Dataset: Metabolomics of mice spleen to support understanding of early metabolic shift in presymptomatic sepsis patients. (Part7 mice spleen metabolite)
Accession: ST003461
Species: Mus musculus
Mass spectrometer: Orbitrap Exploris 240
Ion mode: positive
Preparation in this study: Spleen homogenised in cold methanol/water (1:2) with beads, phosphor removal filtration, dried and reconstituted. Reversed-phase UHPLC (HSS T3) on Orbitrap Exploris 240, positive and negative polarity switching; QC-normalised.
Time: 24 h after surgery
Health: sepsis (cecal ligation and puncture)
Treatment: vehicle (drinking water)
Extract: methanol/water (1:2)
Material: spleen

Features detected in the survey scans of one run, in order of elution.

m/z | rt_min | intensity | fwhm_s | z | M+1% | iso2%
99.044 | 7.86 | 2.0e5 | 3 | - | - | -
231.159 | 7.86 | 2.0e5 | 5 | - | - | -
87.077 | 7.87 | 2.5e5 | 18 | - | - | -
281.174 | 7.87 | 2.1e5 | 17 | - | - | -
211.133 | 7.87 | 1.5e5 | 11 | - | - | -
350.987 | 7.88 | 6.4e5 | 3 | - | - | -
268.238 | 7.88 | 2.3e5 | 3 | - | - | -
174.992 | 7.89 | 1.5e6 | 3 | - | - | -
534.255 | 7.89 | 1.2e6 | 3 | - | - | -
348.990 | 7.89 | 6.8e5 | 3 | - | - | -
392.228 | 7.89 | 5.6e5 | 3 | - | - | -
98.984 | 7.89 | 5.6e5 | 3 | - | - | -
254.994 | 7.89 | 5.4e5 | 3 | - | - | -
244.206 | 7.90 | 4.0e5 | 3 | - | - | -
376.259 | 7.92 | 9.0e5 | 3 | - | - | -
253.143 | 7.92 | 1.9e5 | 3 | - | - | -
308.185 | 7.93 | 4.2e5 | 3 | - | - | -
202.180 | 7.94 | 7.0e5 | 3 | - | - | -
210.185 | 7.94 | 2.8e5 | 3 | - | - | -
620.291 | 7.95 | 8.1e5 | 3 | - | - | -
242.211 | 7.95 | 5.0e5 | 3 | - | - | -
225.149 | 7.97 | 1.4e6 | 3 | - | - | -
396.274 | 7.97 | 3.1e5 | 3 | - | - | -
221.117 | 7.97 | 1.7e5 | 3 | - | - | -
163.075 | 7.97 | 1.7e5 | 3 | - | - | -
139.148 | 7.98 | 1.4e6 | 3 | - | - | -
97.101 | 7.98 | 5.8e5 | 3 | - | - | -
187.148 | 7.98 | 3.5e5 | 3 | - | - | -
213.185 | 7.98 | 2.1e5 | 18 | - | - | -
179.107 | 7.98 | 1.9e5 | 3 | - | - | -
309.204 | 7.99 | 6.4e5 | 4 | - | - | -
427.317 | 7.99 | 4.0e5 | 3 | - | - | -
277.178 | 7.99 | 3.5e5 | 5 | - | - | -
205.159 | 7.99 | 2.6e5 | 5 | - | - | -
382.299 | 7.99 | 2.0e5 | 13 | - | - | -
207.174 | 7.99 | 1.7e5 | 31 | - | - | -
225.196 | 8.01 | 1.4e6 | 3 | - | - | -
209.154 | 8.01 | 1.3e6 | 3 | - | - | -
228.268 | 8.01 | 7.7e5 | 3 | - | - | -
267.195 | 8.01 | 2.7e5 | 16 | - | - | -
339.214 | 8.01 | 2.6e5 | 3 | - | - | -
307.188 | 8.01 | 2.6e5 | 3 | - | - | -
213.149 | 8.01 | 2.6e5 | 13 | - | - | -
369.384 | 8.01 | 2.5e5 | 20 | - | - | -
377.301 | 8.01 | 1.9e5 | 15 | - | - | -
173.078 | 8.01 | 1.6e5 | 58 | - | - | -
295.190 | 8.03 | 5.7e5 | 3 | - | - | -
318.281 | 8.03 | 4.6e5 | 3 | - | - | -
285.206 | 8.03 | 3.1e5 | 5 | - | - | -
279.232 | 8.03 | 2.3e5 | 5 | - | - | -
241.143 | 8.03 | 1.8e5 | 3 | - | - | -
173.117 | 8.03 | 1.4e5 | 75 | - | - | -
446.238 | 8.04 | 4.2e5 | 3 | - | - | -
297.242 | 8.04 | 2.5e5 | 6 | - | - | -
333.264 | 8.04 | 2.3e5 | 3 | - | - | -
151.112 | 8.04 | 1.3e5 | 5 | - | - | -
198.185 | 8.05 | 6.0e5 | 3 | - | - | -
539.228 | 8.05 | 2.3e5 | 3 | - | - | -
287.233 | 8.05 | 1.8e5 | 3 | - | - | -
288.290 | 8.06 | 9.1e5 | 7 | - | - | -
376.298 | 8.06 | 6.9e5 | 21 | - | - | -
227.201 | 8.07 | 6.4e5 | 4 | - | - | -
384.274 | 8.07 | 3.6e5 | 5 | - | - | -
210.185 | 8.07 | 2.8e5 | 3 | - | - | -
258.206 | 8.07 | 1.8e5 | 4 | - | - | -
302.269 | 8.08 | 1.2e6 | 3 | - | - | -
171.138 | 8.08 | 5.5e5 | 15 | - | - | -
184.170 | 8.08 | 3.7e5 | 3 | - | - | -
319.175 | 8.08 | 3.7e5 | 4 | - | - | -
173.154 | 8.08 | 3.5e5 | 4 | - | - | -
119.086 | 8.08 | 3.5e5 | 3 | - | - | -
223.169 | 8.08 | 3.3e5 | 14 | - | - | -
446.254 | 8.08 | 3.3e5 | 3 | - | - | -
437.194 | 8.08 | 3.1e5 | 3 | - | - | -
115.112 | 8.08 | 2.0e5 | 3 | - | - | -
219.138 | 8.09 | 1.1e6 | 3 | - | - | -
614.182 | 8.09 | 8.8e5 | 3 | - | - | -
684.165 | 8.09 | 4.8e5 | 5 | - | - | -
271.188 | 8.09 | 3.5e5 | 5 | - | - | -
117.091 | 8.09 | 1.4e5 | 23 | - | - | -
333.300 | 8.09 | 1.3e5 | 61 | - | - | -
254.211 | 8.10 | 4.8e5 | 3 | - | - | -
620.364 | 8.10 | 3.8e5 | 3 | - | - | -
272.222 | 8.10 | 3.3e5 | 3 | - | - | -
341.305 | 8.10 | 1.6e5 | 11 | - | - | -
230.248 | 8.11 | 8.8e5 | 3 | - | - | -
381.298 | 8.11 | 5.9e5 | 56 | - | - | -
258.279 | 8.11 | 2.0e5 | 3 | - | - | -
761.589 | 8.11 | 1.4e5 | 13 | - | - | -
85.065 | 8.11 | 1.3e5 | 58 | - | - | -
217.122 | 8.12 | 7.3e5 | 3 | - | - | -
214.253 | 8.12 | 5.1e5 | 4 | - | - | -
283.188 | 8.12 | 2.7e5 | 3 | - | - | -
129.055 | 8.13 | 7.5e5 | 3 | - | - | -
189.112 | 8.13 | 7.1e5 | 3 | - | - | -
253.180 | 8.13 | 4.7e5 | 5 | - | - | -
143.070 | 8.13 | 4.1e5 | 3 | - | - | -
331.217 | 8.13 | 3.3e5 | 3 | - | - | -
111.044 | 8.13 | 2.8e5 | 3 | - | - | -
249.146 | 8.15 | 9.7e5 | 3 | - | - | -
177.127 | 8.15 | 4.1e5 | 5 | - | - | -
135.117 | 8.15 | 4.0e5 | 4 | - | - | -
706.329 | 8.15 | 3.9e5 | 3 | - | - | -
253.141 | 8.15 | 3.1e5 | 5 | - | - | -
219.174 | 8.15 | 2.9e5 | 6 | - | - | -
149.132 | 8.15 | 2.6e5 | 5 | - | - | -
153.091 | 8.15 | 1.4e5 | 68 | - | - | -
185.154 | 8.15 | 1.3e5 | 10 | - | - | -
221.117 | 8.16 | 1.2e6 | 3 | - | - | -
278.209 | 8.16 | 1.2e6 | 3 | 1 | 16 | -
277.180 | 8.16 | 1.1e6 | 3 | - | - | -
290.269 | 8.16 | 1.0e6 | 3 | - | - | -
310.235 | 8.16 | 6.7e5 | 3 | - | - | -
294.206 | 8.16 | 4.3e5 | 5 | - | - | -
153.127 | 8.16 | 2.9e5 | 4 | - | - | -
149.060 | 8.16 | 2.8e5 | 3 | - | - | -
135.080 | 8.16 | 2.5e5 | 3 | - | - | -
201.127 | 8.16 | 2.2e5 | 5 | - | - | -
294.183 | 8.16 | 2.1e5 | 3 | - | - | -
239.200 | 8.16 | 2.0e5 | 7 | - | - | -
243.243 | 8.16 | 2.0e5 | 3 | - | - | -
784.586 | 8.16 | 1.4e5 | 42 | - | - | -
197.190 | 8.16 | 1.4e5 | 7 | - | - | -
191.143 | 8.17 | 1.2e6 | 3 | - | - | -
387.193 | 8.18 | 3.0e5 | 3 | - | - | -
182.009 | 8.18 | 2.4e5 | 3 | - | - | -
298.877 | 8.20 | 1.5e5 | 43 | - | - | -
356.186 | 8.21 | 3.5e5 | 4 | - | - | -
252.172 | 8.21 | 2.6e5 | 3 | - | - | -
217.162 | 8.21 | 1.7e5 | 8 | - | - | -
347.125 | 8.22 | 1.3e6 | 5 | 1 | 26 | -
311.128 | 8.22 | 5.5e5 | 3 | - | - | -
223.075 | 8.22 | 3.1e5 | 3 | - | - | -
344.243 | 8.22 | 2.5e5 | 3 | - | - | -
363.099 | 8.22 | 2.2e5 | 5 | - | - | -
358.223 | 8.22 | 1.8e5 | 3 | - | - | -
230.248 | 8.23 | 4.6e5 | 4 | - | - | -
177.055 | 8.24 | 6.8e5 | 3 | - | - | -
163.039 | 8.24 | 4.9e5 | 5 | - | - | -
251.128 | 8.24 | 4.9e5 | 3 | - | - | -
129.127 | 8.24 | 3.0e5 | 3 | - | - | -
239.162 | 8.26 | 8.8e5 | 5 | - | - | -
263.081 | 8.26 | 5.9e5 | 4 | - | - | -
217.143 | 8.26 | 2.1e5 | 8 | - | - | -
601.876 | 8.27 | 8.9e5 | 3 | - | - | -
111.117 | 8.27 | 8.6e5 | 5 | - | - | -
304.300 | 8.27 | 7.5e5 | 3 | 1 | 22 | -
229.143 | 8.27 | 5.5e5 | 3 | - | - | -
624.391 | 8.27 | 4.5e5 | 3 | - | - | -
580.365 | 8.27 | 3.7e5 | 3 | - | - | -
342.170 | 8.27 | 3.3e5 | 3 | - | - | -
343.209 | 8.27 | 2.4e5 | 3 | - | - | -
288.922 | 8.27 | 1.4e5 | 39 | - | - | -
491.309 | 8.28 | 1.3e6 | 3 | 2 | 64 | -
297.082 | 8.28 | 1.1e6 | 3 | - | - | -
469.296 | 8.28 | 1.1e6 | 3 | 2 | 47 | -
430.888 | 8.28 | 5.6e5 | 3 | - | - | -
315.093 | 8.28 | 4.9e5 | 3 | - | - | -
432.885 | 8.28 | 4.1e5 | 3 | - | - | -
337.075 | 8.28 | 3.2e5 | 3 | - | - | -
454.867 | 8.28 | 2.3e5 | 3 | - | - | -
243.195 | 8.28 | 2.0e5 | 9 | - | - | -
225.185 | 8.28 | 1.5e5 | 55 | - | - | -
447.283 | 8.29 | 8.1e5 | 3 | - | - | -
744.452 | 8.29 | 5.7e5 | 3 | - | - | -
700.427 | 8.29 | 5.5e5 | 3 | - | - | -
788.479 | 8.29 | 5.1e5 | 3 | 1 | 44 | -
425.270 | 8.29 | 4.9e5 | 3 | - | - | -
452.870 | 8.29 | 2.7e5 | 3 | - | - | -
428.891 | 8.29 | 2.5e5 | 3 | - | - | -
290.209 | 8.29 | 2.2e5 | 5 | - | - | -
268.227 | 8.30 | 7.2e5 | 4 | - | - | -
612.374 | 8.30 | 3.3e5 | 3 | - | - | -
733.452 | 8.31 | 1.8e5 | 7 | 2 | 58 | -
325.201 | 8.32 | 5.4e5 | 4 | - | - | -
689.427 | 8.32 | 4.8e5 | 4 | 2 | 71 | -
337.271 | 8.32 | 3.8e5 | 11 | - | - | -
167.143 | 8.32 | 3.7e5 | 3 | - | - | -
711.440 | 8.32 | 2.8e5 | 9 | 2 | 73 | -
149.132 | 8.32 | 2.0e5 | 5 | - | - | -
315.289 | 8.32 | 1.3e5 | 9 | - | - | -
645.401 | 8.33 | 1.5e6 | 4 | 2 | 74 | -
667.414 | 8.33 | 9.8e5 | 3 | 2 | 60 | -
185.154 | 8.33 | 4.9e5 | 4 | - | - | -
279.195 | 8.33 | 2.5e5 | 3 | - | - | -
267.157 | 8.33 | 2.2e5 | 5 | - | - | -
209.190 | 8.34 | 7.9e5 | 3 | - | - | -
249.183 | 8.34 | 7.8e5 | 5 | - | - | -
191.179 | 8.34 | 7.7e5 | 4 | - | - | -
135.117 | 8.34 | 4.0e5 | 4 | - | - | -
153.127 | 8.34 | 2.9e5 | 4 | - | - | -
310.201 | 8.35 | 7.4e5 | 3 | - | - | -
964.582 | 8.35 | 3.6e5 | 3 | 1 | 37 | -
315.157 | 8.35 | 3.4e5 | 3 | - | - | -
237.185 | 8.35 | 2.8e5 | 7 | - | - | -
348.217 | 8.35 | 1.9e5 | 3 | - | - | -
294.206 | 8.36 | 1.3e6 | 3 | - | - | -
876.531 | 8.36 | 8.7e5 | 3 | 1 | 52 | -
221.117 | 8.36 | 5.3e5 | 3 | - | - | -
272.258 | 8.36 | 3.3e5 | 4 | - | - | -
